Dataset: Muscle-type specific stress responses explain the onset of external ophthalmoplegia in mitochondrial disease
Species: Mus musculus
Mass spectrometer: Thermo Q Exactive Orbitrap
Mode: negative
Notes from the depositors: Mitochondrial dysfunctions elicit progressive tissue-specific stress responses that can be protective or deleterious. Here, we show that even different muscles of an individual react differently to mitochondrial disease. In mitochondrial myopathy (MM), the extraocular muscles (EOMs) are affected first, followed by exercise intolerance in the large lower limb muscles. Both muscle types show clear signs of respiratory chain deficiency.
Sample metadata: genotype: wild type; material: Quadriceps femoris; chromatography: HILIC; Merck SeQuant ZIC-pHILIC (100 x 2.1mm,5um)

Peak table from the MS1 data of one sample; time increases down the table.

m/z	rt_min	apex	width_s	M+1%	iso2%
60.981	0.13	2.9e6	7	-	-
60.980	0.23	7.1e6	4	-	-
356.904	0.25	2.5e5	7	-	-
91.669	0.25	1.8e5	5	-	-
96.970	0.27	2.8e5	24	-	-
227.202	0.29	2.0e5	20	-	-
143.108	0.35	2.8e5	49	-	-
116.929	0.35	2.7e5	12	-	-
103.015	0.35	2.7e5	13	-	-
59.014	0.37	2.7e6	13	-	-
312.914	0.39	2.9e5	18	-	-
85.030	0.43	2.9e5	19	-	-
347.886	0.45	3.5e5	7	-	-
114.056	0.47	2.8e5	12	-	-
59.025	0.55	4.3e5	6	-	-
60.998	0.69	1.6e6	15	-	-
85.030	0.69	2.6e5	20	-	-
61.006	0.73	5.7e6	5	-	-
75.009	0.73	2.5e5	17	-	-
154.088	0.73	2.1e5	10	-	-
237.124	0.79	3.8e5	20	-	-
440.861	0.81	2.9e5	15	-	-
96.970	0.83	2.3e5	13	-	-
91.668	0.85	2.3e5	10	-	-
347.886	0.89	3.0e5	18	-	-
60.980	0.93	6.8e6	6	-	-
59.997	0.95	3.6e5	17	-	-
116.072	1.01	3.0e5	11	-	-
367.882	1.10	3.2e5	27	-	-
143.108	1.14	2.7e5	11	-	-
85.030	1.14	2.4e5	24	-	-
440.861	1.16	2.6e5	13	-	-
60.010	1.18	5.1e5	7	-	-
87.009	1.18	3.7e5	36	-	-
61.005	1.22	8.7e6	5	-	-
114.056	1.22	1.9e5	15	-	-
135.971	1.28	3.1e5	11	-	-
61.005	1.34	5.5e6	9	-	-
100.002	1.34	3.8e5	46	-	-
59.997	1.36	5.1e5	46	-	-
484.850	1.36	3.6e5	9	-	-
378.887	1.36	2.9e5	26	-	-
60.998	1.42	1.4e6	6	-	-
400.869	1.42	1.4e6	41	-	-
312.915	1.42	6.4e5	34	-	-
101.061	1.42	3.9e5	9	-	-
213.079	1.42	2.2e5	11	-	-
56.996	1.44	4.2e6	9	-	-
440.861	1.44	4.2e5	19	-	-
103.015	1.44	3.4e5	17	-	-
59.014	1.46	2.9e6	62	-	-
122.968	1.48	4.1e6	53	-	-
60.998	1.48	1.5e6	8	-	-
237.125	1.48	3.2e5	17	-	-
367.882	1.50	5.0e5	4	-	-
61.056	1.50	4.3e5	38	-	-
135.971	1.52	3.4e5	18	-	-
356.904	1.56	5.4e5	50	-	-
347.886	1.58	5.5e5	9	-	-
506.832	1.58	3.4e5	11	-	-
85.030	1.58	2.3e5	13	-	-
250.940	1.60	4.6e5	25	-	-
59.997	1.66	4.8e5	24	-	-
334.897	1.68	1.2e6	53	-	-
121.041	1.68	2.6e5	7	-	-
61.006	1.72	3.8e6	9	-	-
56.996	1.76	4.5e6	49	-	-
122.968	1.80	4.0e6	36	-	-
311.296	1.82	3.7e6	16	26	-
325.185	1.82	2.7e6	12	-	-
283.278	1.82	2.0e6	16	-	-
311.169	1.84	3.4e6	12	-	-
339.201	1.84	1.6e6	13	-	-
402.269	1.84	1.0e6	7	-	-
327.291	1.84	1.0e6	10	-	-
311.259	1.84	9.9e5	12	-	-
265.148	1.85	2.9e6	10	-	-
297.280	1.85	2.5e6	17	-	-
297.153	1.85	1.4e6	10	-	-
641.575	1.85	1.2e6	13	-	-
70.818	1.85	6.1e5	14	-	-
539.505	1.87	5.0e6	13	42	-
336.328	1.87	3.6e6	21	-	-
357.302	1.87	3.1e6	21	-	-
258.241	1.87	1.5e6	14	-	-
567.537	1.87	9.5e5	6	-	-
525.489	1.87	9.3e5	9	-	-
91.668	1.87	5.1e5	11	-	-
281.249	1.89	4.5e6	15	-	-
613.544	1.89	2.9e6	10	37	-
63.810	1.89	2.1e6	14	-	-
401.291	1.89	1.3e6	21	-	-
325.275	1.89	1.2e6	19	-	-
329.270	1.89	9.0e5	17	-	-
279.233	1.89	8.6e5	19	-	-
60.010	1.89	8.5e5	19	-	-
267.233	1.89	7.2e5	19	-	-
285.244	1.91	3.6e6	13	-	-
177.139	1.91	1.4e6	8	-	-
124.002	1.91	1.3e6	9	-	-
277.182	1.91	1.2e6	12	-	-
435.251	1.91	1.2e6	20	-	-
585.511	1.91	1.1e6	8	-	-
283.391	1.91	1.0e6	17	-	-
298.284	1.91	6.1e5	12	-	-
255.124	1.93	4.8e6	14	21	-
311.223	1.93	2.5e6	14	-	-
295.228	1.93	1.5e6	13	-	-
61.006	1.95	7.8e6	6	-	-
60.981	1.95	5.6e6	5	-	-
255.344	1.95	4.1e6	10	23	-
241.181	1.95	3.0e6	9	-	-
255.255	1.95	2.5e6	13	-	-
199.171	1.95	2.2e6	13	-	-
341.270	1.95	2.1e6	17	-	-
327.255	1.95	1.9e6	12	-	-
221.155	1.95	1.4e6	8	-	-
255.271	1.95	7.5e5	7	-	-
309.171	1.97	3.8e6	10	-	-
255.197	1.97	1.7e6	10	-	-
213.186	1.97	1.4e6	8	-	-
233.430	1.97	9.2e5	15	-	-
315.254	1.99	3.0e6	13	-	-
243.197	1.99	2.3e6	15	-	-
227.165	1.99	2.0e6	9	-	-
236.106	1.99	1.8e6	9	-	-
170.131	1.99	1.7e6	9	-	-
257.212	1.99	1.6e6	13	-	-
385.166	1.99	1.4e6	19	-	-
193.091	1.99	1.3e6	9	-	-
283.192	1.99	1.2e6	15	-	-
277.145	1.99	5.9e5	10	-	-
163.124	2.01	2.9e6	10	-	-
619.291	2.01	1.1e6	17	-	-
185.137	2.01	1.1e6	10	-	-
343.249	2.01	6.3e5	12	-	-
243.160	2.01	5.8e5	12	-	-
60.021	2.01	4.9e5	61	-	-
213.150	2.03	1.8e6	10	-	-
171.139	2.03	1.1e6	9	-	-
287.223	2.03	1.1e6	10	-	-
194.989	2.03	9.3e5	6	-	-
257.176	2.03	6.2e5	14	-	-
177.121	2.03	5.8e5	9	-	-
313.239	2.05	4.3e6	16	22	-
156.116	2.07	5.2e6	9	14	-
217.053	2.07	5.1e6	8	-	-
157.124	2.07	4.0e6	8	-	-
418.318	2.07	1.3e6	23	-	-
329.234	2.07	1.2e6	22	-	-
229.181	2.07	8.7e5	12	-	-
261.134	2.07	5.9e5	7	-	-
327.218	2.07	5.6e5	13	-	-
61.006	2.09	8.6e6	7	-	-
199.134	2.09	2.2e6	12	-	-
249.113	2.09	2.1e6	8	-	-
216.056	2.09	1.1e6	9	-	-
149.610	2.09	8.8e5	12	-	-
257.139	2.09	7.3e5	5	-	-
205.160	2.09	7.1e5	10	-	-
178.129	2.11	7.5e5	12	-	-
241.145	2.11	5.5e5	6	-	-
135.971	2.11	3.8e5	21	-	-
231.124	2.11	3.8e5	8	-	-
149.108	2.13	4.9e6	9	-	-
299.223	2.13	2.1e6	8	-	-
84.009	2.13	7.0e5	22	-	-
85.030	2.13	4.4e5	14	-	-
201.113	2.15	2.6e6	8	-	-
524.278	2.15	1.6e6	22	-	-
253.145	2.15	1.5e6	15	-	-
173.118	2.15	1.2e6	10	-	-
215.165	2.15	1.1e6	16	-	-
171.121	2.15	1.0e6	6	-	-
227.129	2.15	6.5e5	9	-	-
237.125	2.15	4.6e5	7	-	-
301.202	2.15	3.0e5	7	-	-
143.108	2.16	2.3e6	10	-	-
223.134	2.16	9.7e5	16	-	-
177.092	2.16	4.7e5	9	-	-
159.103	2.18	1.6e6	13	-	-
315.145	2.18	4.2e5	15	-	-
91.668	2.18	2.5e5	17	-	-
242.176	2.20	3.1e6	8	-	-
185.119	2.20	1.6e6	10	-	-
164.113	2.20	1.2e6	19	-	-
142.602	2.20	1.2e6	9	-	-
62.013	2.20	4.2e5	17	-	-
179.072	2.20	3.3e5	20	-	-
142.100	2.22	5.6e6	7	-	-
285.207	2.22	1.7e6	10	24	-
201.150	2.22	9.8e5	7	-	-
187.098	2.22	8.0e5	9	-	-
251.129	2.22	2.9e5	10	-	-
163.105	2.24	6.2e5	17	-	-
91.040	2.24	4.8e5	28	-	-
217.108	2.24	4.6e5	10	-	-
213.113	2.28	3.5e5	13	-	-
87.009	2.28	3.0e5	12	-	-
172.106	2.28	3.0e5	12	-	-
141.092	2.28	2.4e5	17	-	-
129.092	2.30	1.2e6	8	-	-
101.061	2.30	4.7e5	16	-	-
120.067	2.30	2.3e5	9	-	-
197.097	2.32	3.4e5	6	-	-
135.092	2.34	6.2e6	8	-	-
145.087	2.34	8.6e5	13	-	-
195.103	2.34	7.0e5	10	-	-
171.103	2.36	2.6e6	17	-	-
135.594	2.36	1.1e6	7	-	-
187.134	2.36	1.1e6	7	-	-
175.098	2.36	6.3e5	9	-	-
129.056	2.38	2.0e6	6	-	-
156.097	2.38	4.4e5	10	-	-
271.192	2.40	1.8e6	8	-	-
188.039	2.40	9.9e5	7	-	-
300.182	2.40	5.1e5	7	-	-
153.019	2.40	4.8e5	9	-	-
174.060	2.42	8.7e5	6	-	-
199.098	2.42	6.2e5	8	-	-
232.192	2.42	5.9e5	5	-	-
237.125	2.42	4.9e5	9	-	-
163.061	2.42	4.0e5	14	-	-
121.077	2.44	5.8e6	5	-	-
128.084	2.44	5.5e6	5	-	-
115.077	2.44	4.6e6	5	-	-
243.160	2.44	3.6e6	5	-	-
257.176	2.44	2.5e6	6	-	-
157.087	2.44	1.9e6	6	-	-
114.069	2.44	1.8e6	5	-	-
150.097	2.44	1.6e6	6	-	-
165.056	2.44	1.6e6	6	-	-
143.090	2.44	1.5e6	3	-	-
173.118	2.44	1.1e6	6	-	-
185.082	2.44	1.0e6	6	-	-
187.098	2.44	8.8e5	5	-	-
157.105	2.44	7.9e5	15	-	-
112.986	2.44	7.4e5	8	-	-
273.171	2.44	7.0e5	5	-	-
173.082	2.44	6.3e5	8	-	-
142.082	2.44	5.9e5	5	-	-
183.103	2.44	5.6e5	7	-	-
301.202	2.44	5.5e5	8	-	-
399.100	2.44	5.4e5	6	-	-
149.061	2.44	4.4e5	7	-	-
190.054	2.46	3.9e6	5	-	-
131.071	2.46	1.9e6	6	-	-
229.145	2.46	1.7e6	5	-	-
151.040	2.46	1.7e6	10	-	-
135.045	2.46	1.2e6	5	-	-
143.071	2.46	1.2e6	5	-	-
136.082	2.46	1.1e6	5	-	-
236.093	2.46	6.8e5	5	-	-
127.077	2.46	4.9e5	15	-	-
115.040	2.47	6.7e5	12	-	-
85.030	2.47	4.7e5	25	-	-
122.968	2.53	5.8e6	16	-	-
103.041	2.53	4.5e5	22	-	-
215.129	2.55	4.7e5	15	-	-
56.996	2.57	6.6e6	19	-	-
117.056	2.57	8.5e5	14	-	-
171.103	2.57	2.2e5	7	-	-
166.957	2.59	7.2e6	82	5	-
206.950	2.59	3.2e6	48	-	-
272.922	2.59	2.5e6	46	-	-
146.025	2.59	5.8e5	14	-	-
228.932	2.61	8.2e6	69	-	-
122.968	2.61	7.0e6	5	-	-
184.968	2.61	4.8e6	64	-	-
84.009	2.61	1.2e6	74	-	-
96.989	2.61	3.3e5	7	-	-
138.020	2.63	6.6e5	16	-	-
172.991	2.63	5.7e5	9	-	-
101.989	2.63	3.0e5	19	-	-
61.006	2.65	6.0e6	11	-	-
59.014	2.65	2.9e6	34	-	-
312.914	2.65	1.2e6	48	-	-
116.072	2.65	3.6e5	56	-	-
145.984	2.67	1.2e6	141	-	-
100.002	2.67	5.3e5	29	-	-
103.077	2.69	3.7e6	25	-	-
88.041	2.69	6.6e5	35	-	-
166.954	2.69	3.7e5	19	-	-
75.009	2.69	3.3e5	12	-	-
149.001	2.71	4.2e6	16	-	-
334.896	2.71	2.5e6	68	-	-
179.012	2.71	1.0e6	19	-	-
87.045	2.71	2.9e5	14	-	-
56.996	2.73	7.0e6	23	-	-
122.968	2.73	6.7e6	21	-	-
162.960	2.75	6.4e6	25	-	-
62.013	2.75	4.3e5	35	-	-
140.978	2.77	1.6e6	55	-	-
91.022	2.77	7.9e5	23	-	-
440.861	2.77	7.6e5	35	-	-
506.832	2.77	5.2e5	26	-	-
400.868	2.79	2.2e6	61	-	-
440.887	2.79	5.3e5	35	-	-
294.904	2.81	3.8e6	57	-	-
60.988	2.81	2.0e6	7	-	-
218.103	2.81	1.3e6	12	-	-
378.886	2.81	7.4e5	43	-	-
484.850	2.81	5.3e5	37	-	-
60.981	2.83	4.6e6	5	-	-
80.012	2.85	4.3e6	132	-	-
75.009	2.85	3.0e6	5	-	-
188.935	2.87	3.8e5	39	-	-
59.997	2.90	5.1e5	58	-	-
268.924	2.90	3.0e5	21	-	-
144.976	2.92	3.3e6	83	-	-
60.987	2.92	1.3e6	5	-	-
130.087	2.92	5.9e5	18	-	-
117.056	2.94	2.2e5	13	-	-
239.060	3.00	1.9e5	9	-	-
356.904	3.02	9.8e5	47	-	-
61.006	3.04	8.5e6	13	-	-
60.980	3.06	5.7e6	12	-	-
122.968	3.06	5.3e6	21	-	-
115.077	3.08	3.2e5	7	-	-
176.976	3.08	3.0e5	12	-	-
75.012	3.14	8.9e5	6	-	-
367.882	3.14	4.5e5	21	-	-
71.011	3.16	7.6e5	18	-	-
76.012	3.18	6.3e6	16	-	-
75.027	3.18	1.1e6	12	-	-
165.041	3.18	3.3e5	33	-	-
61.006	3.24	4.5e6	9	-	-
121.041	3.24	3.5e6	18	-	-
115.002	3.24	6.9e5	33	-	-
73.030	3.24	2.7e5	12	-	-
56.996	3.26	4.1e6	9	-	-
87.009	3.26	3.1e5	6	-	-
85.030	3.26	2.2e5	16	-	-
268.924	3.26	1.9e5	5	-	-
75.011	3.28	3.3e6	12	-	-
74.991	3.28	1.8e6	18	-	-
188.986	3.28	1.6e6	15	-	-
59.985	3.28	1.1e6	43	-	-
71.011	3.29	8.2e5	20	-	-
239.060	3.29	3.4e5	34	-	-
61.005	3.35	5.9e6	9	-	-
77.013	3.35	2.0e6	36	-	-
75.026	3.37	1.7e6	13	-	-
145.051	3.39	3.3e5	21	-	-
75.011	3.41	1.8e6	11	-	-
612.798	3.41	4.9e5	19	-	-
74.992	3.45	1.5e6	9	-	-
347.886	3.45	9.0e5	14	-	-
87.045	3.47	2.2e5	12	-	-
75.013	3.49	3.0e5	15	-	-
61.006	3.51	7.1e6	6	-	-
75.011	3.51	1.4e6	11	-	-
59.014	3.55	2.6e6	20	-	-
61.006	3.57	7.1e6	5	-	-
75.012	3.57	6.5e5	8	-	-
135.971	3.61	9.4e5	10	-	-
163.061	3.61	3.8e5	33	-	-
116.072	3.63	3.2e5	16	-	-
112.986	3.63	2.8e5	12	-	-
122.044	3.68	8.7e5	18	-	-
149.108	3.68	7.3e5	5	-	-
101.025	3.68	2.3e5	6	-	-
142.100	3.70	3.5e6	5	-	-
131.071	3.70	2.0e6	6	-	-
237.125	3.70	1.8e6	7	-	-
157.087	3.70	1.6e6	6	-	-
164.113	3.70	1.5e6	6	-	-
157.105	3.70	1.4e6	5	-	-
135.594	3.70	1.1e6	3	-	-
202.109	3.70	9.9e5	5	-	-
128.586	3.70	9.2e5	5	-	-
241.073	3.70	6.6e5	9	-	-
171.121	3.70	4.9e5	5	-	-
204.981	3.70	3.6e5	6	-	-
126.936	3.72	7.1e6	5	-	-
61.005	3.72	6.8e6	3	-	-
128.084	3.72	6.4e6	5	-	-
129.056	3.72	5.8e6	5	-	-
243.160	3.72	4.6e6	5	-	-
125.036	3.72	3.2e6	5	-	-
135.045	3.72	3.1e6	5	-	-
115.040	3.72	2.9e6	5	-	-
124.991	3.72	2.6e6	5	-	-
133.087	3.72	2.5e6	3	-	-
143.090	3.72	2.4e6	5	-	-
143.071	3.72	2.4e6	5	-	-
257.176	3.72	2.3e6	5	-	-
227.140	3.72	2.2e6	6	-	-
134.047	3.72	2.2e6	5	-	-
77.040	3.72	2.2e6	5	-	-
150.097	3.72	2.1e6	5	-	-
186.114	3.72	1.9e6	5	-	-
101.061	3.72	1.8e6	5	-	-
159.103	3.72	1.6e6	3	-	-
142.082	3.72	1.5e6	6	-	-
264.137	3.72	1.3e6	5	-	-
87.045	3.72	1.3e6	6	-	-
187.109	3.72	1.0e6	3	-	-
285.207	3.72	9.9e5	5	-	-
135.074	3.72	9.2e5	5	-	-
